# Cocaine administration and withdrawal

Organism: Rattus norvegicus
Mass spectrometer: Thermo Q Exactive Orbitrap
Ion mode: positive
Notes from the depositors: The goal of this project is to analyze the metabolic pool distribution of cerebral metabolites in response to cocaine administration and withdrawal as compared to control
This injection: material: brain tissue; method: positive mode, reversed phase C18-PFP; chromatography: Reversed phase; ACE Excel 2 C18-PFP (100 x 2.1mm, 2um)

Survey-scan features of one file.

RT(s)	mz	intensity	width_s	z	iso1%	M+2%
162	212.2	7.0e4	3	-	-	-
162	674.2	6.8e4	3	-	-	-
162	643.8	3.3e4	2	-	-	-
162	267.1	3.2e4	3	-	-	-
162	569.6	3.0e4	2	-	-	-
162	522.8	2.6e4	2	-	-	-
163	597.8	9.3e4	2	1	21	-
163	760.9	3.3e4	2	-	-	-
163	359.1	3.2e4	2	-	-	-
163	638.5	3.1e4	2	-	-	-
163	177.1	3.1e4	7	-	-	-
163	313.0	3.0e4	4	-	-	-
163	360.3	3.0e4	5	-	-	-
163	161.1	2.9e4	8	-	-	-
163	616.8	2.7e4	4	-	-	-
163	451.8	8.2e4	2	-	-	-
163	931.4	9.3e4	4	-	-	-
163	911.0	4.4e4	3	-	-	-
164	154.2	1.2e5	2	-	-	-
164	367.7	1.1e5	2	-	-	-
164	722.4	9.9e4	2	1	39	-
164	368.8	5.6e4	2	-	-	-
164	156.2	3.9e4	3	-	-	-
164	347.4	3.7e4	3	-	-	-
164	430.4	3.1e4	4	-	-	-
164	802.6	3.0e4	4	-	-	-
164	231.7	1.2e5	2	-	-	-
164	559.8	1.2e5	3	-	-	-
164	350.6	1.1e5	3	-	-	-
164	347.9	1.0e5	2	-	-	-
164	940.5	6.3e4	3	-	-	-
164	369.8	5.2e4	2	-	-	-
164	344.0	5.2e4	2	-	-	-
164	939.6	5.1e4	4	-	-	-
164	994.4	4.7e4	4	1	79	-
164	352.9	4.7e4	2	-	-	-
164	466.5	4.4e4	3	-	-	-
164	947.9	3.4e4	4	-	-	-
164	721.8	3.0e4	3	-	-	-
164	824.9	2.7e4	2	-	-	-
